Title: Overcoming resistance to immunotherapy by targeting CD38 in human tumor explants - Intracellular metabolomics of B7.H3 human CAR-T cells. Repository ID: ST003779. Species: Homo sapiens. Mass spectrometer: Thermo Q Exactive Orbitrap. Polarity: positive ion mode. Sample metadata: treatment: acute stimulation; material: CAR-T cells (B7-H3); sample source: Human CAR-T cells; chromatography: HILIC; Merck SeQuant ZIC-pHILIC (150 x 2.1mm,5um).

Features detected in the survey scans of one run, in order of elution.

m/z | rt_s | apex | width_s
183.113 | 157 | 6.7e5 | 34
271.043 | 157 | 5.7e5 | 12
175.087 | 157 | 4.7e5 | 14
257.063 | 157 | 4.2e5 | 15
280.093 | 157 | 3.6e5 | 44
260.077 | 157 | 2.9e5 | 34
258.109 | 157 | 2.5e5 | 19
153.066 | 158 | 1.5e6 | 29
113.035 | 158 | 5.4e5 | 13
432.115 | 158 | 3.5e5 | 13
268.129 | 159 | 1.5e6 | 55
218.093 | 159 | 1.1e6 | 27
228.048 | 159 | 1.1e6 | 16
189.114 | 159 | 9.9e5 | 20
229.071 | 159 | 9.4e5 | 12
194.081 | 159 | 8.9e5 | 27
295.140 | 159 | 8.0e5 | 43
230.066 | 159 | 4.8e5 | 14
89.060 | 159 | 4.2e5 | 16
237.087 | 159 | 4.1e5 | 41
116.017 | 159 | 3.9e5 | 13
110.024 | 160 | 1.9e6 | 16
168.123 | 160 | 1.2e6 | 14
228.087 | 160 | 8.6e5 | 28
351.167 | 160 | 3.3e5 | 58
392.288 | 160 | 2.6e5 | 23
133.086 | 160 | 2.6e5 | 9
173.079 | 162 | 9.4e5 | 17
182.045 | 162 | 7.0e5 | 26
184.085 | 162 | 4.9e5 | 16
110.060 | 162 | 3.8e5 | 17
167.074 | 162 | 3.3e5 | 9
228.106 | 162 | 2.9e5 | 28
256.082 | 163 | 8.6e5 | 16
112.076 | 164 | 4.3e5 | 16
283.093 | 164 | 4.2e5 | 30
166.040 | 164 | 3.7e5 | 6
286.104 | 164 | 3.4e5 | 16
298.097 | 164 | 2.5e5 | 6
166.089 | 165 | 1.2e6 | 16
146.045 | 165 | 1.1e6 | 11
157.170 | 165 | 8.3e5 | 45
198.076 | 165 | 8.2e5 | 27
187.061 | 165 | 6.7e5 | 13
204.077 | 165 | 6.2e5 | 19
189.059 | 165 | 3.4e5 | 20
253.082 | 165 | 2.5e5 | 12
233.092 | 166 | 4.9e5 | 28
293.125 | 167 | 3.6e5 | 55
105.045 | 167 | 2.7e5 | 19
137.082 | 169 | 1.8e6 | 5
139.050 | 169 | 1.2e6 | 30
199.108 | 169 | 1.1e6 | 20
188.093 | 169 | 8.0e5 | 23
102.055 | 169 | 5.7e5 | 5
287.124 | 169 | 5.4e5 | 26
307.140 | 169 | 5.0e5 | 36
206.139 | 169 | 4.8e5 | 15
205.098 | 169 | 4.8e5 | 13
176.093 | 169 | 4.3e5 | 23
250.092 | 169 | 3.9e5 | 19
290.114 | 169 | 3.8e5 | 26
194.104 | 169 | 3.4e5 | 12
320.124 | 169 | 3.2e5 | 66
148.063 | 169 | 3.1e5 | 37
210.076 | 169 | 3.1e5 | 19
142.098 | 169 | 3.0e5 | 5
203.184 | 169 | 3.0e5 | 21
233.103 | 169 | 2.8e5 | 47
157.069 | 169 | 2.7e5 | 16
144.928 | 169 | 2.5e5 | 14
203.093 | 169 | 2.5e5 | 13
203.220 | 169 | 2.4e5 | 21
130.123 | 169 | 2.4e5 | 37
206.066 | 170 | 1.3e6 | 13
235.069 | 170 | 4.5e5 | 14
307.093 | 170 | 4.0e5 | 28
376.162 | 170 | 3.7e5 | 17
151.050 | 170 | 3.1e5 | 29
165.086 | 170 | 3.0e5 | 29
106.053 | 170 | 2.7e5 | 21
161.071 | 170 | 2.6e5 | 15
226.091 | 170 | 2.4e5 | 20
257.077 | 171 | 4.8e5 | 16
166.121 | 171 | 4.7e5 | 15
87.055 | 171 | 2.5e5 | 31
280.102 | 172 | 9.3e5 | 28
112.059 | 172 | 6.9e5 | 12
125.035 | 172 | 4.8e5 | 16
166.074 | 172 | 4.1e5 | 22
130.050 | 172 | 3.7e5 | 9
157.050 | 172 | 3.5e5 | 12
235.108 | 172 | 3.1e5 | 8
360.167 | 172 | 2.9e5 | 35
253.119 | 172 | 2.4e5 | 23
202.181 | 173 | 2.1e6 | 26
196.061 | 173 | 1.3e6 | 23
275.049 | 173 | 8.9e5 | 15
166.041 | 173 | 8.1e5 | 14
242.223 | 173 | 7.1e5 | 59
166.087 | 173 | 6.0e5 | 19
262.092 | 173 | 5.6e5 | 22
254.064 | 173 | 4.2e5 | 10
163.106 | 173 | 3.2e5 | 17
217.071 | 173 | 3.2e5 | 14
225.087 | 174 | 2.0e6 | 21
397.172 | 174 | 2.7e5 | 15
302.161 | 174 | 2.5e5 | 29
273.108 | 176 | 6.2e5 | 15
252.108 | 176 | 4.5e5 | 22
276.072 | 176 | 3.6e5 | 13
89.071 | 176 | 3.5e5 | 9
214.109 | 176 | 2.4e5 | 42
127.055 | 177 | 1.4e6 | 9
100.076 | 177 | 8.5e5 | 28
108.045 | 177 | 8.5e5 | 24
244.082 | 177 | 6.6e5 | 19
118.050 | 177 | 5.4e5 | 8
131.061 | 177 | 4.8e5 | 23
143.045 | 177 | 4.8e5 | 15
123.079 | 177 | 4.4e5 | 31
206.029 | 177 | 4.2e5 | 8
170.081 | 177 | 4.0e5 | 15
404.229 | 177 | 3.6e5 | 22
238.083 | 177 | 2.6e5 | 31
392.288 | 177 | 2.6e5 | 13
122.060 | 177 | 2.5e5 | 55
166.104 | 178 | 2.3e6 | 22
74.060 | 178 | 2.2e6 | 8
107.061 | 178 | 1.4e6 | 36
208.072 | 178 | 6.0e5 | 12
146.981 | 179 | 7.8e5 | 37
84.064 | 179 | 3.6e5 | 30
168.098 | 179 | 3.2e5 | 20
123.049 | 179 | 3.1e5 | 12
262.119 | 179 | 2.9e5 | 33
108.068 | 179 | 2.7e5 | 12
158.064 | 179 | 2.5e5 | 16
144.928 | 179 | 2.5e5 | 17
126.103 | 180 | 2.1e6 | 5
166.092 | 180 | 1.8e6 | 19
123.051 | 180 | 1.2e6 | 7
116.071 | 180 | 1.2e6 | 16
111.092 | 180 | 9.8e5 | 6
235.119 | 180 | 8.2e5 | 28
79.021 | 180 | 6.6e5 | 9
166.155 | 180 | 6.5e5 | 12
215.067 | 180 | 4.8e5 | 20
243.085 | 180 | 4.7e5 | 14
166.112 | 180 | 3.5e5 | 19
183.096 | 180 | 3.4e5 | 27
243.114 | 180 | 3.3e5 | 10
134.076 | 180 | 2.6e5 | 10
226.155 | 180 | 2.4e5 | 12
227.067 | 181 | 2.0e6 | 20
404.157 | 181 | 9.7e5 | 20
80.050 | 181 | 3.4e5 | 17
79.042 | 181 | 3.2e5 | 8
259.130 | 181 | 2.9e5 | 56
380.146 | 181 | 2.5e5 | 49
317.098 | 181 | 2.5e5 | 23
180.077 | 183 | 9.6e5 | 15
124.053 | 184 | 1.2e6 | 9
119.061 | 184 | 7.8e5 | 14
244.095 | 184 | 7.2e5 | 12
187.054 | 184 | 5.1e5 | 17
242.066 | 184 | 4.9e5 | 14
271.093 | 184 | 4.6e5 | 35
268.149 | 184 | 4.0e5 | 19
273.146 | 184 | 3.1e5 | 8
135.056 | 184 | 3.1e5 | 30
84.045 | 184 | 2.9e5 | 27
141.103 | 185 | 9.0e5 | 15
289.103 | 185 | 6.5e5 | 22
114.055 | 185 | 6.3e5 | 16
159.077 | 185 | 5.6e5 | 14
332.172 | 185 | 5.0e5 | 28
335.109 | 185 | 4.9e5 | 16
294.077 | 185 | 3.6e5 | 19
425.138 | 185 | 3.0e5 | 19
235.081 | 186 | 4.5e5 | 17
255.109 | 186 | 3.7e5 | 26
190.051 | 186 | 3.1e5 | 69
208.119 | 186 | 3.0e5 | 16
217.120 | 186 | 2.5e5 | 13
228.098 | 187 | 1.1e6 | 20
137.091 | 187 | 3.5e5 | 26
202.091 | 187 | 2.8e5 | 13
228.269 | 188 | 1.2e6 | 26
290.070 | 188 | 6.7e5 | 15
247.174 | 188 | 4.9e5 | 20
270.109 | 188 | 4.3e5 | 19
329.098 | 188 | 4.1e5 | 50
97.040 | 188 | 3.6e5 | 13
130.050 | 188 | 3.6e5 | 26
204.124 | 188 | 3.4e5 | 6
187.144 | 188 | 2.9e5 | 82
339.130 | 190 | 2.1e6 | 28
97.076 | 190 | 1.9e6 | 16
222.088 | 190 | 6.6e5 | 30
378.178 | 190 | 2.9e5 | 87
229.109 | 190 | 2.9e5 | 35
248.113 | 191 | 9.1e5 | 22
379.162 | 191 | 6.4e5 | 30
296.061 | 191 | 6.2e5 | 13
184.085 | 191 | 3.2e5 | 29
233.092 | 191 | 3.0e5 | 14
245.113 | 192 | 2.1e6 | 16
216.051 | 192 | 1.9e6 | 13
253.082 | 192 | 1.4e6 | 13
224.103 | 192 | 1.1e6 | 29
171.150 | 192 | 1.0e6 | 28
218.083 | 192 | 8.0e5 | 13
112.040 | 192 | 5.2e5 | 12
160.087 | 192 | 4.4e5 | 21
268.093 | 192 | 3.7e5 | 45
263.096 | 192 | 3.0e5 | 20
337.151 | 192 | 2.6e5 | 38
286.092 | 192 | 2.5e5 | 29
356.067 | 193 | 1.4e6 | 15
168.066 | 193 | 1.2e6 | 16
246.098 | 193 | 1.1e6 | 19
160.061 | 193 | 1.1e6 | 16
230.103 | 193 | 6.9e5 | 19
235.069 | 193 | 6.1e5 | 15
218.066 | 193 | 6.0e5 | 13
132.066 | 193 | 5.3e5 | 13
150.055 | 193 | 4.6e5 | 12
340.134 | 193 | 4.1e5 | 26
282.109 | 193 | 3.1e5 | 80
313.103 | 194 | 8.7e5 | 19
357.059 | 194 | 3.1e5 | 9
157.069 | 194 | 2.9e5 | 38
261.061 | 194 | 2.6e5 | 12
234.097 | 195 | 1.1e6 | 23
156.029 | 195 | 4.2e5 | 13
195.124 | 196 | 1.9e6 | 20
148.087 | 196 | 1.3e6 | 19
256.130 | 196 | 7.6e5 | 29
144.102 | 196 | 3.6e5 | 47
174.103 | 196 | 2.8e5 | 40
137.082 | 198 | 2.3e6 | 5
212.103 | 198 | 1.8e6 | 38
246.135 | 198 | 9.9e5 | 45
177.114 | 198 | 7.2e5 | 17
220.120 | 198 | 6.6e5 | 5
194.104 | 198 | 6.3e5 | 8
197.104 | 198 | 4.3e5 | 12
253.129 | 198 | 2.9e5 | 27
325.151 | 198 | 2.8e5 | 23
108.056 | 198 | 2.5e5 | 9
248.077 | 199 | 7.7e5 | 14
230.066 | 199 | 5.0e5 | 19
198.076 | 199 | 4.3e5 | 26
172.061 | 200 | 1.9e6 | 13
257.113 | 200 | 1.5e6 | 30
308.124 | 200 | 4.5e5 | 33
212.056 | 200 | 4.0e5 | 14
173.056 | 200 | 3.1e5 | 14
167.095 | 201 | 1.9e6 | 22
166.107 | 201 | 6.1e5 | 14
279.145 | 201 | 3.0e5 | 69
259.093 | 201 | 2.5e5 | 41
311.135 | 201 | 2.5e5 | 19
196.108 | 202 | 2.3e6 | 22
166.105 | 202 | 1.2e6 | 16
166.155 | 202 | 3.7e5 | 9
244.155 | 202 | 3.3e5 | 29
316.114 | 202 | 2.5e5 | 29
98.071 | 203 | 2.3e6 | 5
117.066 | 203 | 4.8e5 | 11
87.055 | 203 | 3.3e5 | 18
333.120 | 203 | 3.2e5 | 38
251.114 | 203 | 3.1e5 | 26
166.109 | 205 | 3.0e5 | 12
256.082 | 205 | 2.8e5 | 25
205.082 | 206 | 1.7e6 | 22
272.061 | 206 | 1.4e6 | 13
187.108 | 206 | 1.1e6 | 16
255.098 | 206 | 7.9e5 | 21
185.056 | 206 | 7.8e5 | 15
325.103 | 206 | 5.7e5 | 22
309.099 | 206 | 4.0e5 | 9
271.064 | 206 | 3.7e5 | 12
230.115 | 206 | 3.3e5 | 21
421.184 | 206 | 2.9e5 | 13
276.130 | 206 | 2.8e5 | 19
303.071 | 206 | 2.8e5 | 19
156.139 | 206 | 2.6e5 | 50
226.071 | 206 | 2.4e5 | 26
153.066 | 207 | 1.1e6 | 11
321.120 | 207 | 7.4e5 | 29
185.084 | 207 | 4.6e5 | 20
474.190 | 207 | 4.5e5 | 8
277.016 | 207 | 4.2e5 | 15
128.034 | 207 | 3.3e5 | 11
127.081 | 207 | 3.2e5 | 9
273.072 | 207 | 2.5e5 | 30
291.088 | 207 | 2.5e5 | 7
430.100 | 208 | 6.0e5 | 11
325.129 | 208 | 6.0e5 | 8
255.034 | 208 | 4.2e5 | 13
429.103 | 208 | 3.6e5 | 9
127.027 | 208 | 2.5e5 | 6
239.067 | 209 | 2.0e6 | 23
343.131 | 209 | 1.6e6 | 12
242.114 | 209 | 8.9e5 | 29
274.092 | 209 | 8.3e5 | 18
127.050 | 209 | 7.3e5 | 11
184.206 | 209 | 4.7e5 | 124
217.071 | 209 | 4.7e5 | 23
342.133 | 209 | 3.6e5 | 8
254.064 | 209 | 2.8e5 | 23
275.088 | 209 | 2.7e5 | 14
249.087 | 209 | 2.5e5 | 45
85.076 | 210 | 2.2e6 | 5
314.135 | 210 | 8.0e5 | 44
245.077 | 210 | 7.1e5 | 14
285.108 | 210 | 6.3e5 | 50
254.160 | 210 | 2.6e5 | 18
423.151 | 210 | 2.5e5 | 59
144.066 | 212 | 1.6e6 | 13
186.090 | 212 | 5.5e5 | 19
110.080 | 212 | 4.2e5 | 21
278.075 | 212 | 3.3e5 | 30
273.120 | 212 | 2.8e5 | 20
367.162 | 212 | 2.6e5 | 16
256.093 | 213 | 1.9e6 | 20
261.048 | 213 | 5.2e5 | 19
342.140 | 213 | 2.8e5 | 28
299.135 | 213 | 2.6e5 | 23
289.066 | 213 | 2.5e5 | 16
150.066 | 214 | 1.4e6 | 13
138.055 | 214 | 1.3e6 | 33
142.050 | 214 | 1.2e6 | 20
203.075 | 214 | 1.2e6 | 15
110.060 | 214 | 3.9e5 | 18
377.146 | 214 | 3.3e5 | 28
211.089 | 214 | 2.7e5 | 9
400.245 | 214 | 2.5e5 | 56
293.125 | 214 | 2.4e5 | 27
127.050 | 215 | 1.1e6 | 7
120.068 | 215 | 4.3e5 | 18
363.130 | 215 | 2.9e5 | 45
169.050 | 216 | 1.0e6 | 16
110.024 | 216 | 5.6e5 | 30
185.100 | 216 | 4.0e5 | 19
219.098 | 216 | 3.1e5 | 22
109.040 | 216 | 2.6e5 | 13
111.092 | 217 | 1.5e6 | 5
128.071 | 217 | 1.4e6 | 14
126.103 | 217 | 1.1e6 | 6
153.114 | 217 | 5.8e5 | 7
125.091 | 217 | 5.7e5 | 7
138.019 | 217 | 4.9e5 | 12
225.135 | 219 | 7.5e5 | 23
114.068 | 219 | 7.1e5 | 14
127.082 | 219 | 7.0e5 | 19
224.053 | 219 | 6.3e5 | 14
177.027 | 219 | 4.5e5 | 12
187.097 | 219 | 4.3e5 | 43
197.104 | 219 | 3.5e5 | 7
183.124 | 219 | 3.4e5 | 7
247.130 | 219 | 2.5e5 | 9
178.061 | 219 | 2.4e5 | 15
192.124 | 219 | 2.4e5 | 7
233.077 | 219 | 2.4e5 | 9
232.155 | 220 | 1.9e6 | 22
85.076 | 220 | 1.4e6 | 5
229.119 | 220 | 1.3e6 | 22
182.045 | 220 | 1.0e6 | 11
165.066 | 221 | 1.2e6 | 22
301.103 | 221 | 1.1e6 | 69
116.046 | 221 | 8.8e5 | 12
177.066 | 221 | 8.0e5 | 17
310.104 | 221 | 6.5e5 | 47
337.114 | 221 | 4.0e5 | 45
338.342 | 221 | 3.8e5 | 57
227.055 | 221 | 3.7e5 | 19
245.027 | 221 | 3.2e5 | 14
206.066 | 221 | 2.8e5 | 19
290.087 | 221 | 2.7e5 | 34
113.074 | 222 | 6.2e5 | 13
73.040 | 222 | 4.3e5 | 14
215.055 | 222 | 3.4e5 | 15
126.055 | 223 | 1.9e6 | 37
153.066 | 223 | 1.9e6 | 24
128.084 | 223 | 6.2e5 | 19
260.113 | 223 | 4.9e5 | 24
134.060 | 223 | 3.9e5 | 15
359.109 | 223 | 2.6e5 | 38
152.071 | 224 | 2.0e6 | 16
103.087 | 224 | 1.4e6 | 8
118.123 | 224 | 1.4e6 | 14
155.054 | 224 | 4.2e5 | 9
235.069 | 226 | 1.5e6 | 17
99.055 | 227 | 2.2e6 | 12
155.093 | 227 | 1.1e6 | 5
117.066 | 227 | 1.1e6 | 5
128.082 | 227 | 8.8e5 | 6
